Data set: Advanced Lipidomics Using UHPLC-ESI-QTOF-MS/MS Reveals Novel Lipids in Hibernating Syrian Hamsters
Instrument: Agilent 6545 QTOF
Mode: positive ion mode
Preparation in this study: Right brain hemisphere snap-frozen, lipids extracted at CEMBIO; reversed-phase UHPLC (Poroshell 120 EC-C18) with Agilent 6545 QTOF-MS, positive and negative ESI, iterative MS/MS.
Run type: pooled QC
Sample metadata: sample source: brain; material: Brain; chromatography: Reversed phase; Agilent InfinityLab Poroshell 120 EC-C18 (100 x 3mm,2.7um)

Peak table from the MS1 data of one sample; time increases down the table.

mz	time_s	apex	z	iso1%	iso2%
1500.081	554	3.7e3	1	101	54
814.513	554	3.1e3	1	47	-
775.535	554	2.5e3	-	-	-
1526.146	554	2.4e3	1	98	66
850.528	554	1.9e3	2	93	-
853.658	554	1.3e3	-	-	-
1566.137	554	1.1e3	1	78	-
944.500	554	1.1e3	1	63	-
1132.322	554	1.0e3	2	72	-
1434.089	554	7.6e2	-	-	-
841.529	555	6.0e3	1	50	-
770.612	555	4.1e3	1	45	-
865.553	555	2.7e3	-	-	-
902.511	555	2.0e3	1	59	32
788.498	555	1.7e3	1	48	-
1522.060	555	1.3e3	1	107	-
799.602	555	1.0e3	-	-	-
1544.044	555	9.4e2	1	113	-
1181.300	555	8.0e2	2	110	-
1561.131	555	7.9e2	-	-	-
796.632	556	5.1e3	1	22	-
876.509	556	2.5e3	1	56	-
1524.112	556	1.6e3	1	106	-
892.523	556	1.1e3	-	-	-
1192.791	556	8.7e2	-	-	-
828.667	557	2.1e3	1	61	-
743.540	557	1.1e3	-	-	-
1546.095	557	1.0e3	1	90	79
164.128	557	8.7e2	-	-	-
1568.076	557	8.7e2	1	87	-
780.554	557	7.7e2	-	-	-
848.612	558	2.7e3	1	42	-
856.506	558	2.1e3	1	55	-
798.601	558	1.3e3	-	-	-
1540.096	558	1.3e3	1	89	-
779.612	558	1.2e3	-	-	-
938.511	558	8.3e2	-	-	-
1562.079	558	8.2e2	1	98	-
1568.160	559	6.8e3	1	103	70
834.524	559	5.5e3	-	-	-
807.067	559	1.5e3	-	-	-
720.553	559	1.1e3	-	-	-
1136.842	559	1.1e3	-	-	-
941.560	559	8.9e2	-	-	-
770.061	560	7.1e3	1	20	-
766.560	560	5.6e3	1	49	-
748.525	560	2.4e3	1	48	-
1554.087	560	1.8e3	1	89	58
1491.180	560	1.6e3	1	78	48
1584.140	560	1.6e3	1	94	64
778.613	560	1.4e3	-	-	-
1590.133	560	1.0e3	1	97	76
1516.128	561	5.7e3	1	98	47
872.556	561	3.0e3	1	72	28
1532.101	561	2.7e3	1	98	58
938.586	561	1.5e3	1	53	-
602.490	561	9.8e2	-	-	-
1460.104	561	8.6e2	1	95	-
1668.192	562	1.4e3	1	107	67
768.079	562	7.9e2	-	-	-
742.539	563	2.4e3	-	-	-
566.319	563	2.4e3	1	28	-
1149.348	563	1.8e3	2	128	-
626.339	563	1.2e3	-	-	-
1616.156	564	4.9e3	1	84	44
1529.639	564	7.6e2	1	78	-
1199.353	565	2.6e3	2	136	-
1346.093	565	2.6e3	1	97	49
1579.631	565	1.6e3	2	109	-
1188.333	565	1.4e3	2	116	-
1526.655	566	1.0e3	1	76	-
1183.852	567	8.0e2	-	-	-
1550.131	568	4.3e3	1	105	-
1203.356	568	1.4e3	2	133	-
1568.623	568	1.4e3	2	105	-
1192.338	568	1.3e3	-	-	-
1584.636	568	1.0e3	1	111	-
692.523	569	2.0e3	1	39	-
1235.334	569	1.8e3	2	123	-
1551.622	569	1.8e3	1	106	75
1596.640	569	9.8e2	-	-	-
1616.624	569	8.2e2	-	-	-
877.664	570	4.6e3	1	51	23
1572.115	570	2.5e3	1	99	-
762.487	570	1.9e3	-	-	-
1236.839	570	1.0e3	-	-	-
1636.115	570	9.2e2	2	147	-
1192.836	570	8.4e2	-	-	-
824.070	570	8.1e2	-	-	-
1615.121	570	7.8e2	2	143	-
771.577	571	4.8e3	2	103	-
880.551	571	1.5e3	-	-	-
1620.187	571	1.4e3	1	97	60
1182.351	571	1.0e3	2	119	-
1536.133	571	9.8e2	1	106	-
1557.123	571	9.7e2	2	103	-
706.574	571	8.2e2	-	-	-
1546.631	571	7.8e2	-	-	-
1211.352	571	7.6e2	2	149	-
1528.131	572	5.1e3	1	104	54
1559.122	572	1.6e3	1	66	-
836.542	572	1.1e3	-	-	-
1191.337	572	8.8e2	2	124	-
1171.837	572	8.6e2	-	-	-
1214.338	572	7.6e2	-	-	-
540.303	573	5.6e3	1	26	-
803.563	573	1.9e3	2	75	-
1236.338	573	1.9e3	-	-	-
1256.330	573	1.7e3	2	121	-
1199.832	573	1.6e3	1	62	43
946.572	573	1.5e3	1	60	-
1217.356	573	9.8e2	-	-	-
1177.832	573	8.8e2	-	-	-
757.621	574	7.5e3	1	53	24
840.526	574	3.6e3	-	-	-
822.561	574	3.4e3	1	68	-
876.541	574	2.8e3	2	103	-
962.567	574	1.4e3	1	56	-
881.556	574	9.9e2	-	-	-
778.564	574	8.2e2	-	-	-
752.559	575	6.7e3	1	46	12
970.515	575	1.8e3	1	47	-
882.520	575	7.9e2	-	-	-
890.566	576	6.5e3	1	47	-
788.556	576	2.6e3	-	-	-
928.526	576	2.4e3	1	52	-
889.566	576	1.7e3	-	-	-
826.608	576	1.6e3	1	52	-
882.597	576	1.5e3	1	60	-
1570.133	576	1.0e3	-	-	-
708.511	576	1.0e3	-	-	-
1558.628	576	1.0e3	-	-	-
1178.337	576	8.6e2	-	-	-
867.545	577	7.1e3	1	48	14
759.522	577	2.4e3	-	-	-
748.525	577	2.4e3	1	67	-
1189.335	577	2.1e3	2	116	-
1568.143	577	1.3e3	-	-	-
1283.806	577	8.1e2	2	81	-
770.509	577	7.6e2	-	-	-
680.480	578	4.9e3	1	51	15
918.669	578	3.9e3	1	62	20
737.538	578	3.6e3	-	-	-
685.435	578	3.2e3	1	55	-
801.555	578	1.9e3	-	-	-
785.528	578	1.1e3	-	-	-
802.568	578	1.1e3	-	-	-
747.572	578	1.0e3	-	-	-
1596.599	578	9.9e2	1	77	-
766.575	578	9.6e2	-	-	-
1585.603	578	9.1e2	-	-	-
1561.103	578	8.5e2	-	-	-
1205.319	578	7.8e2	2	113	-
1596.094	579	7.6e3	1	100	50
810.044	579	2.5e3	-	-	-
796.077	579	2.2e3	-	-	-
1216.309	579	1.2e3	2	117	-
1612.079	579	8.7e2	2	135	-
804.621	580	2.0e3	1	53	-
570.545	580	1.5e3	1	41	-
1601.588	580	1.1e3	1	64	-
1623.572	580	9.0e2	1	91	-
784.525	581	2.4e3	-	-	-
822.583	581	1.8e3	-	-	-
1582.102	581	1.4e3	1	88	-
625.596	581	9.0e2	-	-	-
602.489	581	8.5e2	-	-	-
1591.094	581	8.4e2	-	-	-
1617.077	581	8.2e2	2	115	-
1628.063	582	5.9e3	1	103	57
1650.044	582	4.5e3	1	108	56
800.660	582	1.8e3	1	54	-
1243.284	582	1.2e3	2	131	-
1628.564	582	1.1e3	1	85	-
823.650	582	1.0e3	-	-	-
1604.086	582	9.1e2	1	87	-
1650.547	582	8.2e2	1	78	-
830.509	583	7.9e3	1	53	20
768.593	583	7.1e3	1	52	-
746.613	583	3.3e3	-	-	-
744.589	583	2.5e3	1	43	-
934.510	583	1.2e3	-	-	-
651.534	583	1.1e3	-	-	-
1016.520	583	7.5e2	-	-	-
1600.125	584	4.1e3	1	101	-
918.522	584	3.7e3	1	61	22
747.613	584	2.8e3	-	-	-
804.665	584	2.5e3	1	42	-
798.600	584	2.2e3	1	60	-
783.639	584	2.1e3	1	52	-
878.507	584	1.8e3	-	-	-
817.569	585	4.5e3	-	-	-
738.542	585	3.3e3	1	53	-
1622.108	585	2.2e3	1	108	85
1554.050	585	1.4e3	1	116	53
1478.113	585	1.1e3	1	105	54
756.493	585	1.1e3	-	-	-
852.491	585	1.1e3	-	-	-
921.496	585	8.5e2	-	-	-
1510.083	586	4.6e3	1	91	43
1572.189	586	3.1e3	1	97	55
1532.066	586	2.4e3	1	84	46
540.534	586	1.4e3	-	-	-
1576.030	586	1.3e3	1	95	46
876.511	586	1.3e3	-	-	-
1526.114	586	1.1e3	1	92	-
706.582	586	9.4e2	-	-	-
806.569	586	7.7e2	-	-	-
732.592	587	8.3e3	1	44	-
1602.137	587	3.5e3	1	88	52
950.596	587	2.5e3	1	66	24
598.588	587	2.5e3	1	37	-
791.642	587	1.0e3	-	-	-
1024.465	587	1.0e3	-	-	-
824.556	588	8.2e3	1	44	19
1504.129	588	1.7e3	1	97	46
711.538	588	1.2e3	-	-	-
577.518	588	9.5e2	-	-	-
823.052	588	8.8e2	2	84	-
879.510	588	8.5e2	-	-	-
838.539	589	3.5e3	-	-	-
893.559	589	2.7e3	1	46	-
754.617	589	2.4e3	-	-	-
825.610	589	1.4e3	-	-	-
1625.124	589	1.4e3	1	72	-
1646.111	589	1.0e3	1	103	72
944.516	589	9.9e2	-	-	-
866.542	589	9.4e2	-	-	-
1436.067	589	8.8e2	1	90	-
178.127	589	7.7e2	-	-	-
762.502	590	7.0e3	1	51	14
1596.191	590	3.7e3	1	100	53
1570.175	590	1.7e3	1	93	-
807.575	590	1.3e3	2	73	-
1550.109	590	8.8e2	-	-	-
813.673	591	3.6e3	-	-	-
1528.127	591	1.8e3	1	93	53
844.508	591	1.6e3	1	50	-
876.624	591	1.2e3	1	54	-
1618.181	591	8.1e2	-	-	-
892.589	591	7.5e2	-	-	-
917.563	592	3.4e3	1	55	18
1620.191	592	2.8e3	1	101	57
940.580	593	2.9e3	1	51	-
821.084	593	2.1e3	2	81	-
688.523	593	1.5e3	1	49	-
874.570	593	1.4e3	-	-	-
872.573	593	1.1e3	1	48	-
939.581	593	8.4e2	-	-	-
914.585	594	4.9e3	1	59	45
568.335	594	1.7e3	-	-	-
978.538	594	1.2e3	1	51	-
816.573	595	8.1e3	-	-	-
745.620	595	1.9e3	-	-	-
585.478	595	8.1e2	-	-	-
892.540	595	8.0e2	-	-	-
834.524	596	2.6e3	1	55	-
1020.528	596	1.1e3	-	-	-
741.600	597	1.2e3	-	-	-
794.508	597	1.2e3	1	65	-
830.638	597	7.7e2	-	-	-
772.525	598	3.5e3	-	-	-
748.525	598	2.1e3	-	-	-
816.665	598	2.0e3	1	62	-
740.603	598	1.4e3	-	-	-
106.966	598	1.0e3	-	-	-
938.510	598	8.3e2	-	-	-
435.379	598	8.3e2	-	-	-
178.127	598	8.2e2	-	-	-
780.596	599	5.5e3	1	49	-
770.507	599	8.9e2	-	-	-
553.369	599	8.8e2	-	-	-
854.637	600	2.6e3	1	68	-
105.029	600	8.9e2	-	-	-
595.588	601	3.8e3	1	40	-
537.535	601	1.5e3	-	-	-
190.942	601	1.1e3	-	-	-
241.003	601	9.9e2	-	-	-
171.155	601	8.9e2	-	-	-
176.138	601	7.6e2	-	-	-
772.579	601	7.6e2	-	-	-
537.395	602	7.8e3	1	33	12
550.628	602	3.5e3	1	53	-
128.954	602	2.7e3	-	-	-
780.554	602	9.0e2	-	-	-
842.576	602	7.9e2	-	-	-
837.540	602	7.7e2	-	-	-
976.464	603	1.8e3	1	50	-
830.506	603	1.7e3	1	48	-
294.206	603	1.3e3	-	-	-
870.520	604	3.0e3	1	49	20
603.532	604	9.5e2	-	-	-
684.203	604	8.7e2	-	-	-
443.344	604	8.3e2	-	-	-
658.537	605	1.5e3	-	-	-
771.604	605	1.3e3	-	-	-
517.416	605	1.3e3	-	-	-
896.520	605	1.2e3	-	-	-
886.508	605	8.5e2	-	-	-
838.687	606	3.1e3	1	59	18
1488.098	606	1.9e3	1	81	48
605.549	606	1.3e3	1	44	-
599.460	606	1.3e3	-	-	-
698.618	606	1.0e3	-	-	-
699.564	606	1.0e3	-	-	-
1510.079	606	9.2e2	1	65	-
873.495	606	8.4e2	-	-	-
700.567	606	8.3e2	-	-	-
1183.784	606	7.7e2	-	-	-
858.598	607	7.3e3	1	53	-
737.553	607	4.7e3	-	-	-
880.653	607	1.3e3	1	66	-
882.666	607	9.0e2	-	-	-
780.634	607	8.2e2	-	-	-
824.615	608	1.3e3	-	-	-
842.682	608	1.3e3	-	-	-
782.509	609	2.9e3	1	40	-
1578.045	609	2.9e3	1	97	-
1556.062	609	2.9e3	1	107	-
880.697	609	1.1e3	-	-	-
1195.281	609	1.0e3	2	117	-
794.610	610	6.2e3	1	41	-
760.527	610	2.6e3	1	63	-
714.543	610	2.3e3	1	48	30
799.632	610	1.9e3	1	56	-
1528.129	610	9.1e2	1	95	100
992.517	610	8.1e2	-	-	-
738.545	611	8.1e3	1	44	-
1512.098	611	7.9e3	1	93	44
894.520	611	5.2e3	1	47	-
1534.080	611	4.4e3	1	89	-
516.417	611	4.3e3	-	-	-
574.515	611	2.5e3	1	36	-
852.510	611	1.4e3	1	56	-
714.585	611	9.5e2	-	-	-
1579.556	611	9.4e2	1	129	-
800.668	611	8.9e2	-	-	-
309.227	611	8.0e2	-	-	-
1580.061	612	8.0e3	1	92	48
552.535	612	5.5e3	1	36	-
1602.045	612	5.3e3	1	111	53
534.524	612	3.1e3	1	38	-
1554.144	612	2.7e3	1	101	63
784.664	612	2.3e3	1	53	-
627.534	612	2.1e3	1	45	-
828.501	612	1.4e3	-	-	-
1207.283	612	1.3e3	2	172	-
830.631	612	1.1e3	-	-	-
924.014	612	9.8e2	-	-	-
1591.052	612	9.7e2	2	125	-
809.652	612	9.7e2	-	-	-
764.586	612	7.5e2	-	-	-
830.682	613	2.7e3	1	60	-
772.625	613	2.4e3	-	-	-
1576.123	613	1.1e3	1	101	-
1652.597	613	7.9e2	-	-	-
1641.602	613	7.9e2	2	105	-
1630.614	613	7.6e2	2	103	-
759.634	614	2.2e3	-	-	-
1578.225	614	1.2e3	1	90	65
1680.162	614	9.1e2	1	108	-
864.625	614	9.0e2	-	-	-
648.626	614	8.4e2	-	-	-
1602.547	614	8.0e2	-	-	-
792.671	615	8.0e3	1	44	15
890.638	615	6.3e3	1	57	27
774.541	615	4.6e3	1	53	-
798.540	615	3.8e3	1	56	-
1006.743	615	1.8e3	1	86	33
568.565	615	1.3e3	-	-	-
1520.104	615	9.6e2	1	73	-
399.356	615	9.1e2	-	-	-
727.581	615	9.1e2	-	-	-
872.627	615	8.2e2	-	-	-
835.665	616	1.3e3	-	-	-
897.498	616	1.2e3	-	-	-
868.734	616	9.2e2	-	-	-
911.513	616	8.7e2	-	-	-
870.477	616	8.2e2	-	-	-
934.602	617	4.5e3	1	59	25
767.603	617	3.9e3	-	-	-
498.488	617	1.7e3	1	42	-
840.626	617	1.2e3	-	-	-
842.636	617	1.1e3	-	-	-
175.119	617	8.5e2	-	-	-
383.270	617	7.5e2	-	-	-
429.289	618	6.8e3	1	28	-
871.672	618	6.3e3	1	30	-
796.585	618	6.0e3	1	43	-
437.352	618	3.0e3	-	-	-
801.612	618	2.8e3	-	-	-
415.274	618	2.2e3	1	28	-
642.612	618	9.2e2	-	-	-
820.522	618	7.6e2	-	-	-
409.320	619	7.9e3	1	25	8
443.305	619	7.5e3	1	31	-
423.336	619	6.8e3	1	23	-
457.320	619	5.1e3	1	31	19
1000.464	619	2.1e3	1	64	-
920.515	619	1.6e3	1	42	-
